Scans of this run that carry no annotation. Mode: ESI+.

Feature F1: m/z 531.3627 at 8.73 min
(184.070, 2)
(195.099, 7)
(199.166, 2)
(251.127, 2)
(283.256, 2)
(337.262, 3)
(528.322, 17)
(529.328, 16)
(529.405, 21)
(531.362, 100)

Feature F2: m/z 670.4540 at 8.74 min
(184.072, 4)
(283.262, 12)
(284.266, 2)
(311.292, 11)
(319.222, 3)
(375.248, 2)
(667.447, 11)
(668.455, 6)
(668.614, 5)
(670.452, 100)

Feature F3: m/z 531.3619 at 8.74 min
(195.097, 3)
(199.170, 2)
(251.126, 4)
(283.262, 2)
(337.277, 4)
(528.322, 15)
(529.265, 2)
(529.328, 17)
(529.405, 26)
(531.362, 100)

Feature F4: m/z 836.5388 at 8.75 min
(184.072, 100)
(185.075, 5)
(653.470, 29)
(654.476, 11)
(655.482, 8)
(777.463, 23)
(778.466, 10)
(779.474, 8)
(834.578, 5)
(836.535, 20)

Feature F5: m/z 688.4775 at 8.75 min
(184.073, 9)
(319.225, 8)
(333.201, 6)
(335.219, 7)
(351.211, 4)
(391.242, 6)
(684.449, 5)
(685.457, 75)
(686.464, 35)
(688.480, 100)

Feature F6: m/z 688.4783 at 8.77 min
(184.073, 8)
(319.221, 7)
(333.199, 6)
(335.218, 8)
(349.195, 6)
(351.219, 4)
(375.246, 6)
(685.457, 75)
(686.463, 33)
(688.480, 100)

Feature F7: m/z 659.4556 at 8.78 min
(184.073, 77)
(277.214, 17)
(389.250, 42)
(447.291, 33)
(505.332, 20)
(563.370, 31)
(621.418, 17)
(655.760, 23)
(656.432, 28)
(657.428, 100)

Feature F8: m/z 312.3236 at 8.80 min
(88.076, 16)
(312.323, 100)

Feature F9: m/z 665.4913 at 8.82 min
(184.072, 3)
(283.262, 5)
(311.291, 6)
(313.271, 3)
(353.229, 12)
(354.232, 3)
(409.252, 10)
(662.463, 4)
(663.473, 12)
(665.491, 100)

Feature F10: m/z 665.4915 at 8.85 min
(283.261, 3)
(311.291, 2)
(313.270, 2)
(317.205, 1)
(353.227, 7)
(409.251, 6)
(410.255, 1)
(662.462, 2)
(663.475, 9)
(665.491, 100)

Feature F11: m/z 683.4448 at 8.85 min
(184.072, 4)
(311.291, 4)
(317.205, 4)
(319.222, 7)
(333.202, 6)
(349.195, 7)
(375.249, 5)
(389.225, 5)
(681.438, 6)
(683.443, 100)

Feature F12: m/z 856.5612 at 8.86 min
(184.072, 100)
(185.076, 7)
(854.548, 3)
(856.562, 18)

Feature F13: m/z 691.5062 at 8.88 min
(184.072, 13)
(339.284, 4)
(353.227, 16)
(409.254, 8)
(687.472, 5)
(688.479, 49)
(688.779, 8)
(689.110, 12)
(689.489, 53)
(691.507, 100)

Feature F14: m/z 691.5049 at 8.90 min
(184.072, 4)
(339.287, 3)
(353.225, 15)
(409.252, 10)
(410.251, 2)
(688.477, 25)
(688.775, 4)
(689.116, 4)
(689.489, 28)
(691.506, 100)

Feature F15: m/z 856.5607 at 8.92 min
(184.072, 100)
(185.075, 5)
(679.485, 2)
(795.487, 2)
(853.544, 3)
(854.552, 5)
(856.560, 21)

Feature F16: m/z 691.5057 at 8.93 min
(184.071, 1)
(339.284, 2)
(353.228, 9)
(354.229, 2)
(409.253, 6)
(410.258, 1)
(687.475, 1)
(688.477, 10)
(689.489, 13)
(691.506, 100)

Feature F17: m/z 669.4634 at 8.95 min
(283.262, 4)
(311.291, 3)
(317.207, 8)
(335.216, 2)
(373.232, 3)
(665.494, 2)
(666.491, 19)
(667.447, 9)
(667.493, 5)
(669.463, 100)

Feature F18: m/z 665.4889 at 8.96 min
(184.072, 4)
(283.258, 6)
(311.290, 5)
(317.205, 12)
(351.212, 4)
(353.225, 5)
(662.465, 12)
(663.384, 4)
(663.473, 59)
(665.489, 100)

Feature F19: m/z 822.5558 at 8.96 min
(184.071, 100)
(185.075, 7)
(637.474, 19)
(638.476, 8)
(639.488, 11)
(761.466, 19)
(762.469, 8)
(763.479, 13)
(820.537, 14)
(822.552, 13)

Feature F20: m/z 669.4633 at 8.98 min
(283.262, 4)
(311.291, 3)
(317.204, 12)
(318.208, 2)
(333.201, 2)
(373.231, 6)
(374.236, 2)
(666.492, 7)
(667.448, 32)
(669.463, 100)

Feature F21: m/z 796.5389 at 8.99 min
(146.980, 7)
(184.071, 100)
(611.458, 7)
(613.473, 29)
(614.478, 13)
(737.466, 24)
(738.468, 12)
(794.527, 16)
(795.031, 11)
(796.538, 24)

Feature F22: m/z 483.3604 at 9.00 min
(85.028, 19)
(425.358, 7)
(480.542, 17)
(481.355, 5)
(481.511, 5)
(481.549, 14)
(483.360, 100)

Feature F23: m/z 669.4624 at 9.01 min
(146.980, 3)
(283.258, 6)
(311.292, 7)
(317.205, 9)
(333.200, 5)
(373.227, 6)
(489.385, 2)
(666.482, 4)
(667.448, 84)
(669.462, 100)

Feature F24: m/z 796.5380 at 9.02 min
(184.071, 100)
(185.075, 5)
(613.474, 19)
(614.477, 7)
(737.465, 17)
(738.469, 7)
(780.543, 9)
(794.529, 8)
(795.032, 6)
(796.538, 17)

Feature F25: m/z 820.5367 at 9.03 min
(184.071, 100)
(185.074, 7)
(637.473, 22)
(638.478, 10)
(639.488, 13)
(761.465, 21)
(762.468, 11)
(763.479, 11)
(818.578, 5)
(820.539, 19)

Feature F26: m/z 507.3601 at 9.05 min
(85.029, 9)
(163.036, 2)
(195.096, 6)
(251.121, 5)
(313.270, 3)
(441.327, 3)
(505.334, 4)
(507.359, 100)

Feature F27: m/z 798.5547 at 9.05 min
(146.980, 4)
(184.071, 100)
(185.074, 5)
(613.473, 14)
(614.477, 5)
(737.464, 12)
(738.469, 6)
(780.545, 6)
(782.559, 6)
(796.537, 12)

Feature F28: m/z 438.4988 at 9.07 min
(85.101, 1)
(184.070, 2)
(186.218, 1)
(242.282, 1)
(438.498, 100)

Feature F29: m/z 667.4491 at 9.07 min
(283.261, 10)
(311.289, 8)
(317.207, 8)
(664.101, 6)
(664.435, 9)
(664.471, 11)
(664.766, 6)
(665.435, 6)
(665.482, 11)
(667.447, 100)

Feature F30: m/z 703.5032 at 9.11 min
(184.071, 68)
(185.073, 4)
(337.269, 4)
(339.282, 3)
(367.240, 8)
(423.266, 4)
(699.972, 6)
(700.477, 6)
(701.452, 7)
(703.503, 100)

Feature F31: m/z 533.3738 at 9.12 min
(195.096, 6)
(196.100, 2)
(221.112, 2)
(251.121, 3)
(339.284, 2)
(530.337, 5)
(531.358, 5)
(531.384, 4)
(531.441, 2)
(533.374, 100)

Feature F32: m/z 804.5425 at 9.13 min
(146.980, 14)
(184.071, 100)
(185.074, 10)
(599.495, 4)
(621.477, 21)
(622.481, 9)
(745.468, 18)
(746.474, 8)
(783.562, 6)
(804.542, 22)

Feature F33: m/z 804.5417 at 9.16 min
(146.980, 18)
(184.071, 100)
(185.074, 9)
(599.497, 6)
(621.478, 29)
(622.481, 13)
(745.468, 23)
(746.472, 11)
(783.562, 5)
(804.542, 33)

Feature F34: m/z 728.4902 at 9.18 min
(146.980, 6)
(184.071, 31)
(339.286, 2)
(523.464, 2)
(545.450, 3)
(669.435, 3)
(725.442, 2)
(725.463, 2)
(726.495, 2)
(728.490, 100)

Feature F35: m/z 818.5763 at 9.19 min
(184.071, 100)
(185.074, 6)
(635.457, 7)
(637.472, 13)
(638.475, 5)
(759.447, 5)
(761.461, 11)
(762.467, 4)
(816.566, 5)
(818.580, 8)

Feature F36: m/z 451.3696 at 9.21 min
(184.073, 13)
(451.370, 100)

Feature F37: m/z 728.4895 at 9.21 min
(146.980, 8)
(184.071, 53)
(185.073, 2)
(337.267, 2)
(339.282, 2)
(545.446, 3)
(585.503, 2)
(669.436, 5)
(725.483, 2)
(728.489, 100)

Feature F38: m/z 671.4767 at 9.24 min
(184.071, 7)
(283.258, 3)
(311.289, 3)
(335.214, 11)
(336.217, 2)
(337.268, 2)
(391.239, 5)
(668.453, 2)
(669.461, 35)
(671.476, 100)

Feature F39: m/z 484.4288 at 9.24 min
(85.029, 49)
(144.100, 9)
(367.352, 31)
(368.353, 4)
(425.355, 10)
(481.518, 11)
(481.547, 13)
(482.528, 9)
(484.430, 100)

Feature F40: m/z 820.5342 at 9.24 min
(184.071, 100)
(185.074, 6)
(637.472, 14)
(638.474, 6)
(639.483, 5)
(761.463, 12)
(762.466, 6)
(763.477, 4)
(818.578, 7)
(820.535, 10)

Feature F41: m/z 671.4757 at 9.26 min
(184.069, 6)
(283.259, 4)
(311.290, 4)
(333.199, 4)
(335.214, 12)
(336.218, 3)
(391.239, 5)
(668.451, 3)
(669.459, 53)
(671.476, 100)

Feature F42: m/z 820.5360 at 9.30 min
(184.070, 100)
(185.073, 6)
(637.470, 20)
(638.474, 9)
(761.462, 18)
(762.465, 10)
(763.472, 5)
(817.568, 5)
(818.574, 5)
(820.535, 14)

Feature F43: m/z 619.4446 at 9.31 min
(335.214, 9)
(391.240, 6)
(393.963, 8)
(415.963, 5)
(455.979, 7)
(475.988, 11)
(477.980, 18)
(539.997, 46)
(558.009, 13)
(619.446, 100)

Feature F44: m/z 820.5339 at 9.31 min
(184.070, 100)
(637.470, 21)
(638.474, 9)
(639.483, 6)
(761.461, 17)
(762.462, 9)
(763.473, 6)
(817.565, 6)
(818.572, 6)
(820.533, 16)

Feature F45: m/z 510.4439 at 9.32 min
(85.028, 48)
(86.031, 4)
(138.128, 5)
(144.099, 12)
(184.071, 6)
(451.371, 5)
(508.576, 13)
(510.443, 100)

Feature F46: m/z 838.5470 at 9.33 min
(86.096, 5)
(146.980, 4)
(184.071, 100)
(655.480, 18)
(656.484, 9)
(657.496, 7)
(779.472, 18)
(780.475, 9)
(781.482, 8)
(838.547, 21)

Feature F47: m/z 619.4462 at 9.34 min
(335.211, 8)
(391.238, 4)
(393.964, 7)
(415.964, 5)
(455.978, 7)
(475.986, 7)
(477.981, 14)
(539.996, 36)
(558.006, 9)
(619.444, 100)

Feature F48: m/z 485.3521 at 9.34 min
(85.028, 10)
(367.351, 10)
(368.358, 2)
(425.355, 3)
(482.283, 3)
(482.527, 3)
(483.370, 5)
(485.352, 100)

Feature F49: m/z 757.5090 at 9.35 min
(146.979, 24)
(184.070, 61)
(549.480, 12)
(571.459, 13)
(572.463, 5)
(695.450, 17)
(696.455, 7)
(754.524, 22)
(755.501, 26)
(757.508, 100)

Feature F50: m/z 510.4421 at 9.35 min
(85.028, 39)
(144.099, 8)
(184.068, 5)
(451.374, 7)
(508.578, 11)
(510.442, 100)

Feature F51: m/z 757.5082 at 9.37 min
(146.980, 21)
(184.070, 55)
(549.478, 7)
(571.460, 12)
(572.462, 6)
(695.450, 14)
(696.454, 5)
(754.522, 15)
(755.507, 14)
(757.507, 100)

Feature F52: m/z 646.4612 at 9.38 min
(311.251, 3)
(333.197, 4)
(335.212, 23)
(336.216, 4)
(391.237, 12)
(643.440, 7)
(644.075, 9)
(644.404, 8)
(644.742, 7)
(646.463, 100)

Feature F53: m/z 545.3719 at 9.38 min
(184.066, 3)
(205.080, 9)
(261.106, 6)
(341.307, 3)
(543.387, 4)
(545.371, 100)

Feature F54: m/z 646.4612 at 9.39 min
(311.253, 5)
(333.196, 4)
(335.213, 20)
(336.218, 5)
(391.238, 11)
(392.242, 5)
(643.446, 6)
(644.074, 6)
(644.410, 7)
(646.463, 100)

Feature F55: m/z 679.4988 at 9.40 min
(184.069, 9)
(185.072, 1)
(311.285, 2)
(367.240, 8)
(423.263, 5)
(505.343, 1)
(654.426, 1)
(676.468, 2)
(677.449, 17)
(679.500, 100)

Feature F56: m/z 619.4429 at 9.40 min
(351.953, 8)
(393.964, 17)
(415.966, 9)
(455.980, 13)
(475.983, 14)
(477.977, 24)
(539.995, 74)
(558.006, 16)
(617.427, 52)
(619.443, 100)

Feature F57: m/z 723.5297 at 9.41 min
(146.979, 34)
(184.070, 33)
(540.465, 100)
(541.467, 37)
(542.473, 10)
(664.458, 92)
(665.462, 47)
(720.493, 14)
(721.488, 33)
(723.528, 67)

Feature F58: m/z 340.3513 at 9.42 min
(71.050, 1)
(88.075, 13)
(184.070, 1)
(338.334, 5)
(340.351, 100)

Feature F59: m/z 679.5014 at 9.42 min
(184.069, 7)
(367.237, 7)
(423.263, 6)
(424.264, 2)
(505.341, 2)
(654.092, 2)
(654.762, 2)
(676.469, 2)
(677.450, 15)
(679.499, 100)

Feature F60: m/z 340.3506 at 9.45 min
(88.074, 14)
(184.066, 4)
(338.337, 12)
(340.351, 100)

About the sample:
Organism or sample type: Mus musculus
Acquired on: impact
Preparation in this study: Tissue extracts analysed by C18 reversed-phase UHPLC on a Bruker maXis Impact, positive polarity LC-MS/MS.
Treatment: GBS colonization
Method: C18 RP-UHPLC positive maXis Impact
Material: uterus
Tags: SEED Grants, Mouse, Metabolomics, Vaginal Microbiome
